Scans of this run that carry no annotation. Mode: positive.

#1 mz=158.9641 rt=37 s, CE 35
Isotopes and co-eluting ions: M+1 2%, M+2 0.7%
[90.9772(100); 62.9820(1)]

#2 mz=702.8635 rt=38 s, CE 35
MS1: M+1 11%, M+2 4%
[508.7140(5); 498.6858(4); 450.7560(7); 440.7263(8); 392.7971(12); 390.7998(10); 382.7680(14); 380.7710(5); 372.7389(5); 322.8118(4); 266.8502(10); 264.8533(10); 256.8215(23); 254.8247(17); 226.9521(8); 218.9206(6); 216.9235(35); 208.8914(11); 206.8946(30); 198.8628(15); 196.8658(20); 158.9644(6); 138.9070(7); 98.9193(7); 96.9223(16); 90.9771(24); 82.9453(22); 80.9483(100)]

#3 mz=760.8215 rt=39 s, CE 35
[508.7157(9); 498.6877(7); 440.7260(11); 398.7401(6); 392.7957(7); 390.7104(7); 382.7688(10); 380.7712(6); 274.7925(8); 272.7958(10); 270.7986(6); 266.8503(7); 264.8531(11); 256.8218(27); 254.8245(20); 216.9236(24); 208.8919(13); 206.8944(27); 198.8631(15); 196.8658(20); 138.9069(8); 114.8932(10); 112.8963(25); 98.9193(27); 96.9223(60); 90.9770(13); 82.9453(23); 80.9483(100)]

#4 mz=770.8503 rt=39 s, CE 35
[508.7164(6); 448.6700(5); 430.6998(4); 398.7423(5); 274.7928(8); 272.7965(8); 264.8534(6); 258.8186(7); 256.8217(18); 254.8247(10); 232.8970(5); 226.9525(6); 224.8658(5); 222.8684(5); 218.9204(5); 216.9233(26); 208.8916(7); 206.8945(13); 198.8628(10); 196.8652(7); 158.9645(8); 114.8934(9); 112.8962(23); 98.9193(30); 96.9223(71); 90.9771(35); 82.9453(33); 80.9483(100)]

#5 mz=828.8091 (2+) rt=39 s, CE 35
[1516.8473(6); 620.4069(5); 592.5911(6); 390.7099(6); 381.4198(6); 309.2372(5); 256.8216(11); 254.8251(9); 208.8913(7); 206.8943(9); 196.8662(9); 194.5504(6); 169.7727(5); 132.0444(6); 117.2927(5); 114.8932(23); 114.1654(5); 112.8962(52); 98.9193(46); 96.9223(100); 84.4954(6); 82.9452(17); 80.9483(68); 75.5200(5); 65.9248(5); 59.4131(5); 56.5809(5); 53.3526(7)]

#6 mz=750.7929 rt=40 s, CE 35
[566.5839(5); 564.5871(6); 516.6559(5); 450.6675(4); 448.6693(15); 430.6992(5); 398.7424(6); 390.7116(15); 388.7142(8); 332.7510(4); 302.8310(4); 274.7931(15); 272.7955(28); 270.7984(17); 258.8187(9); 256.8217(16); 254.8254(9); 224.8656(4); 214.8369(8); 212.8406(4); 206.8941(4); 198.8627(12); 196.8656(10); 112.8960(6); 98.9194(35); 96.9223(100); 82.9453(17); 80.9483(36)]

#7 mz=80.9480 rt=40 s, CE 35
[80.9483(100); 79.0546(8); 69.9944(4)]

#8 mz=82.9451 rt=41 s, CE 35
[82.9454(100); 80.2718(22); 76.7709(22); 74.1395(21); 65.1001(19); 55.0427(20); 51.0370(19)]

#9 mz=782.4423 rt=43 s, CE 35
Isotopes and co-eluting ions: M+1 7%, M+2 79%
[764.8457(47); 697.4037(48); 593.0721(45); 436.1899(49); 432.6962(65); 409.7170(45); 336.1512(51); 317.8476(47); 256.8212(79); 80.9482(100); 54.0709(39)]

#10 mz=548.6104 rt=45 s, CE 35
[484.8382(98); 447.1576(91); 437.4193(86); 221.7936(97); 201.0429(100); 146.1102(78); 117.8690(90); 84.0568(87); 75.9704(97); 56.0218(89)]

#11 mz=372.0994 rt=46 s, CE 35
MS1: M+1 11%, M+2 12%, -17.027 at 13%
[356.0719(62); 355.0713(10); 300.0632(5); 286.0109(61); 285.0109(40); 284.0319(4); 270.9590(3); 269.9795(20); 268.9796(13); 267.9994(4); 192.0246(4); 169.0353(2); 167.0561(3); 149.0456(3); 129.0551(2); 112.0511(4); 92.0610(8); 92.0572(17); 91.0579(89); 80.0030(2); 75.0265(3); 74.0506(9); 74.0468(14); 73.0472(100); 72.0811(2); 64.9571(2); 62.9900(3); 61.0107(5)]

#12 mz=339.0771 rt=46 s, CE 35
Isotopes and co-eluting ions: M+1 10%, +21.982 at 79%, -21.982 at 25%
[201.9731(8); 192.0251(100); 174.0146(10); 136.0623(8); 69.0192(7); 62.9820(12)]

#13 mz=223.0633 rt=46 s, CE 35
[209.0124(3); 112.0512(100); 95.0245(3)]

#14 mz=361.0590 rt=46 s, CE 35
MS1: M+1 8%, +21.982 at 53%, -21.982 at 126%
[296.3126(15); 275.9918(12); 251.0834(12); 214.1332(13); 214.0074(100); 98.8702(14); 80.9563(14); 54.0782(12)]

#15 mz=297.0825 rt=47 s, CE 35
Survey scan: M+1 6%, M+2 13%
[283.0316(100); 281.0519(57); 275.0636(10); 267.0000(69); 265.0216(12); 225.0438(22); 117.9778(10); 91.0577(27); 73.0472(58)]

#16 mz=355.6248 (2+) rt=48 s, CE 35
[428.0389(2); 381.1916(2); 363.1805(8); 348.0719(12); 292.1066(13); 286.0094(2); 285.0111(5); 283.1059(2); 266.0803(3); 227.0336(2); 221.0327(5); 203.0227(2); 194.1296(3); 176.1189(8); 168.1023(2); 166.1344(2); 150.0921(2); 137.0654(5); 137.0594(2); 136.0623(100); 123.0557(2); 97.0289(2); 95.0607(2); 91.0577(4); 84.0811(2); 73.0844(2); 73.0471(6); 72.0812(37)]

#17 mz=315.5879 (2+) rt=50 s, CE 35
[349.0749(1); 348.0717(12); 330.0609(1); 284.0903(2); 283.1065(7); 267.0834(2); 266.0798(19); 248.0692(4); 232.0837(3); 216.0289(1); 214.0733(1); 186.1131(1); 178.0730(2); 168.1025(6); 150.0919(9); 137.0657(5); 137.0594(2); 136.0625(100); 122.0969(2); 114.0918(2); 97.0289(4); 84.0812(8); 73.0846(1); 72.0813(36); 70.0656(3)]

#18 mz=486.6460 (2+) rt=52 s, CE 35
[617.2161(2); 349.0753(6); 348.0717(66); 330.0600(2); 316.0894(2); 315.5893(9); 284.1101(4); 284.0905(4); 283.1064(58); 267.0827(3); 266.0798(35); 248.0689(5); 232.0838(3); 216.0292(2); 168.1026(6); 163.0608(2); 151.0954(2); 150.0917(7); 145.0498(5); 137.0654(3); 136.0624(100); 127.0393(6); 97.0287(5); 96.0447(2); 85.0290(8); 84.0810(5); 72.0812(29); 70.0652(3)]

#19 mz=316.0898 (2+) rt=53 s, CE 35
[349.0747(1); 348.0718(12); 284.1099(1); 284.0901(2); 283.1065(6); 267.0833(1); 266.0800(17); 248.0693(4); 232.0840(3); 186.1133(1); 178.0731(2); 168.1026(5); 150.0919(8); 137.0657(6); 137.0593(2); 136.0624(100); 122.0969(1); 114.0918(2); 97.0290(4); 84.0813(8); 73.0847(2); 72.0812(39); 70.0656(3)]

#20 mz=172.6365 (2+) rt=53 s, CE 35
[245.1982(7); 228.1711(12); 227.1877(4); 183.3477(3); 174.1610(3); 171.1131(4); 157.1343(2); 153.1025(3); 129.1028(31); 126.0915(3); 109.1016(3); 101.0796(5); 100.0762(100); 99.0921(3); 98.9846(3); 95.0860(3); 89.0600(3); 86.0605(3); 85.0843(4); 85.0649(3); 84.0812(76); 81.0701(4); 75.0921(27); 72.0446(9); 70.0735(3); 70.0653(6); 67.0545(8); 58.0655(32)]

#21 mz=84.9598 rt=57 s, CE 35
[76.2678(100); 75.8694(88); 74.7691(84); 73.0309(96); 69.9023(82); 65.8141(92); 65.0558(85); 64.5360(90); 58.6214(84); 52.4142(92)]

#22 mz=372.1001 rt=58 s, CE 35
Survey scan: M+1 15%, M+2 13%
[356.0719(61); 355.0712(8); 300.0628(7); 287.0074(3); 286.0108(58); 285.0107(42); 282.0522(3); 269.9792(19); 268.9795(16); 267.9994(3); 267.0004(3); 226.0438(2); 167.0556(2); 149.0454(3); 93.0369(3); 92.0610(8); 92.0572(12); 91.0579(86); 75.0262(4); 74.0505(8); 74.0468(17); 73.0472(100); 62.9899(2); 61.0106(4)]

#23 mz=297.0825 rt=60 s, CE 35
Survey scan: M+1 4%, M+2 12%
[283.0310(73); 281.0520(60); 267.0000(100); 265.0205(12); 225.0435(23); 201.9359(9); 194.8451(9); 113.0588(8); 91.0576(30); 81.0173(13); 79.0215(11); 73.0473(69)]

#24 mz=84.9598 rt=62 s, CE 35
[74.6542(100); 54.3264(99)]

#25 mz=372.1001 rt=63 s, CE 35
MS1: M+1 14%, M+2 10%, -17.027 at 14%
[356.0717(57); 355.0697(9); 340.0389(2); 306.8743(2); 300.0638(5); 299.0626(4); 286.0107(53); 285.0109(39); 284.0314(3); 282.0523(2); 269.9795(20); 268.9793(12); 268.0002(4); 219.1284(2); 167.0559(4); 111.0443(2); 92.0610(9); 92.0572(14); 91.0578(78); 75.0263(2); 74.0505(12); 74.0468(15); 73.0472(100); 64.9528(2); 62.9899(2); 61.0107(3)]

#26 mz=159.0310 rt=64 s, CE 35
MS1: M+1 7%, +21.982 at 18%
[81.0175(94); 80.0249(3); 80.0210(1); 79.0217(100); 67.0545(2); 65.9939(14); 63.9981(18); 63.0069(6); 62.0187(1); 61.0111(6)]

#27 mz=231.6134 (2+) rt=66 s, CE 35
[414.8613(5); 393.6320(5); 391.7138(5); 302.1360(14); 262.1405(34); 244.1296(9); 239.1040(9); 220.1573(4); 199.1087(26); 173.0929(22); 153.1024(6); 150.9068(4); 148.6528(4); 130.0504(5); 129.0742(6); 128.0711(100); 101.7375(4); 84.0812(5); 84.0446(11); 82.0655(57); 79.0216(45); 72.0811(7); 70.0654(5); 69.0934(5); 61.0110(4); 60.2529(4); 52.9664(5); 50.7552(5)]

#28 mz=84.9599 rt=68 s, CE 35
[71.2454(92); 70.7132(92); 67.4907(95); 65.9587(76); 65.3884(85); 61.4830(100); 60.9888(88); 57.7999(90)]

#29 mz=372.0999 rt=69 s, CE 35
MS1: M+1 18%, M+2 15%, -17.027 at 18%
[357.0692(3); 356.0719(80); 355.0705(10); 340.0415(2); 304.0219(3); 303.0212(3); 300.0626(7); 286.0107(76); 285.0108(48); 284.0310(4); 282.0520(4); 269.9793(21); 268.9789(16); 267.9999(6); 266.9992(3); 167.0555(3); 149.0452(3); 111.0442(3); 101.0598(3); 92.0609(13); 92.0571(16); 91.0579(91); 75.0262(4); 74.0505(10); 74.0468(13); 73.0472(100); 71.9359(2); 61.0106(4)]

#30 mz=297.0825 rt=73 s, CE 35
[283.0319(100); 281.0517(71); 267.0005(73); 265.0205(19); 256.8654(12); 225.0436(26); 157.1587(11); 101.9371(10); 91.0576(42); 82.9642(10); 73.0472(67)]

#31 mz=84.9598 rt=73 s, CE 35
[78.6189(100); 69.5786(100); 64.9234(98)]

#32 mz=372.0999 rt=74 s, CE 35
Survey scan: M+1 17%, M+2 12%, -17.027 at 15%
[356.0719(72); 355.0714(13); 304.0220(3); 300.0636(6); 299.0625(3); 286.0107(68); 285.0108(44); 283.0315(2); 269.9796(22); 268.9794(17); 267.9994(4); 267.0007(3); 217.1499(2); 160.9431(2); 149.0451(5); 137.9919(2); 111.0447(2); 92.0610(8); 92.0572(13); 91.1129(2); 91.0579(90); 82.9731(2); 75.0265(3); 74.0505(10); 74.0468(15); 73.0472(100); 69.9365(2); 61.0107(3)]

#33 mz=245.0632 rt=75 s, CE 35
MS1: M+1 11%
[245.0643(100); 219.0498(12); 217.0179(11); 64.0909(13); 54.0577(12)]

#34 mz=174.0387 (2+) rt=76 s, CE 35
[334.5849(9); 174.0392(21); 159.2303(8); 157.1336(9); 141.9591(10); 125.7350(8); 117.3550(11); 113.9642(56); 100.0762(100); 92.4690(8); 90.1473(8); 89.1080(8); 76.6238(8); 74.6016(8); 72.9374(11); 69.8269(8); 63.0197(9); 58.0669(8); 58.0654(14); 57.9184(8); 56.9425(15)]

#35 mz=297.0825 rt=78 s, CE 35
[283.0317(100); 281.0522(93); 266.9999(80); 265.0195(12); 243.1298(14); 225.0433(37); 216.8341(11); 171.1067(11); 148.9044(11); 143.1724(11); 113.0181(10); 110.1099(11); 97.0230(12); 91.0576(35); 73.0472(79)]

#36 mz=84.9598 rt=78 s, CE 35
[73.1567(87); 68.7763(100); 55.7998(88)]

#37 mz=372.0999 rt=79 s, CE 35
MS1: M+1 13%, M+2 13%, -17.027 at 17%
[356.0719(82); 355.0704(9); 304.0214(3); 300.0630(6); 286.0109(67); 285.0109(39); 284.0318(2); 282.0517(2); 269.9790(21); 268.9796(16); 268.0000(6); 266.9999(3); 167.0558(3); 151.0248(3); 149.0450(2); 127.8538(2); 101.0601(3); 93.0368(3); 92.0608(8); 92.0570(13); 91.0578(100); 75.0263(3); 74.0503(8); 74.0468(14); 73.0472(95); 62.9897(2); 61.0106(2); 53.9069(2)]

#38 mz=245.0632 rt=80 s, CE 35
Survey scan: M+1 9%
[245.0648(100); 214.2552(78); 205.9522(78); 199.9032(61); 184.0254(62); 163.9012(67); 117.0912(68); 83.9412(73); 66.9196(64); 52.0599(62)]

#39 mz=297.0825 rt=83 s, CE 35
[283.0309(91); 281.0522(78); 267.0005(100); 225.0438(25); 91.0577(36); 76.9405(11); 73.0472(54); 68.0218(10)]

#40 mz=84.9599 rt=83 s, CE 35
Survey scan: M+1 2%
[74.0176(92); 57.2950(100); 56.5954(93); 54.8862(92)]

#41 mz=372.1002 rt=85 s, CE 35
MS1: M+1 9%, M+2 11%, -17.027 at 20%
[356.0716(71); 355.0714(8); 342.1777(2); 340.0412(2); 304.0206(2); 300.0631(6); 292.1488(2); 287.0070(2); 286.0108(65); 285.0107(38); 284.0312(3); 282.0534(3); 269.9793(22); 268.9792(15); 268.0001(3); 232.1573(2); 201.0434(2); 150.0443(2); 119.9364(2); 92.0608(10); 92.0570(16); 91.0578(91); 84.0396(2); 75.0263(3); 74.0505(11); 74.0468(15); 73.0472(100); 61.0106(5)]

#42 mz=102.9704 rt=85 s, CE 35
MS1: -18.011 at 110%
[84.9600(81); 74.0602(30); 59.0293(26); 56.9650(100)]

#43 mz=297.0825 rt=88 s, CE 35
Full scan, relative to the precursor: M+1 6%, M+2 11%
[283.0316(100); 281.0526(67); 266.9998(80); 238.0148(9); 233.7561(10); 225.0436(35); 209.0121(9); 198.8183(9); 181.9975(9); 112.1163(9); 91.0575(33); 73.0472(69); 56.0201(9)]

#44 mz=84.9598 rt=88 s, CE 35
[75.0414(91); 70.9038(100); 65.2747(83); 56.7118(87)]

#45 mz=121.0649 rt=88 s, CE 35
[121.0651(9); 102.9705(15); 94.9568(4); 84.9601(100); 73.0621(4); 69.9781(3); 56.9651(53); 53.9894(4)]

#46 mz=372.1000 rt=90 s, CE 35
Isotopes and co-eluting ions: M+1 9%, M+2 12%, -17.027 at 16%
[356.0716(64); 355.0707(7); 336.2500(2); 304.0202(2); 300.0629(4); 299.0626(3); 286.0107(65); 285.0108(43); 284.0312(3); 282.0519(3); 269.9795(24); 268.9792(15); 267.9996(4); 266.9985(2); 168.0553(2); 167.0560(2); 160.0175(2); 92.0610(7); 92.0572(14); 91.0578(87); 75.0264(4); 74.0505(9); 74.0468(14); 73.0472(100); 62.9899(2); 61.0107(3); 57.0110(2)]

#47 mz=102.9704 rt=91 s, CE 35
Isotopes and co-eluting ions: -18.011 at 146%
[96.3329(23); 95.3035(23); 85.7204(24); 85.0685(22); 84.9600(91); 79.6735(24); 77.5366(27); 71.1107(23); 62.3474(27); 60.8239(23); 60.4688(22); 59.6786(26); 57.2845(23); 56.9650(100)]

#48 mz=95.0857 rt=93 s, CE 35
[95.0857(100); 85.9760(90)]

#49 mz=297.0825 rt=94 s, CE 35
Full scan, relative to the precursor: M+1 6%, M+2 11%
[283.0315(100); 281.0520(99); 267.0001(75); 225.0436(26); 208.9588(10); 202.9848(11); 197.9024(10); 91.0577(30); 73.0472(55); 57.9704(10); 50.0105(9)]

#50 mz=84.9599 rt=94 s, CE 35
[82.1127(100); 56.7585(96); 56.7102(89); 55.7372(100); 55.5037(97); 55.3144(86); 53.5207(85); 53.1873(83)]

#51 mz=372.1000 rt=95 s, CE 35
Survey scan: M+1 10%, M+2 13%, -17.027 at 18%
[356.0719(66); 355.0724(8); 304.0228(3); 300.0638(5); 299.0632(4); 287.0086(2); 286.0106(69); 285.0108(40); 282.0535(2); 281.0526(2); 269.9792(23); 268.9793(14); 268.0006(6); 266.9998(2); 167.0560(2); 149.0455(3); 128.0557(2); 111.0447(2); 93.0367(2); 92.0605(11); 92.0572(12); 91.0579(89); 75.0264(3); 74.0506(8); 74.0468(14); 73.0472(100); 62.9900(3); 61.0107(3)]

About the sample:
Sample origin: Vibrio cholerae
MS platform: Thermo Fusion Orbitrap
Sample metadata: method: rp pos; material: bacterial cells; strain: N16961 background; factor: mutanat; sample source: Bacterial origin
Project: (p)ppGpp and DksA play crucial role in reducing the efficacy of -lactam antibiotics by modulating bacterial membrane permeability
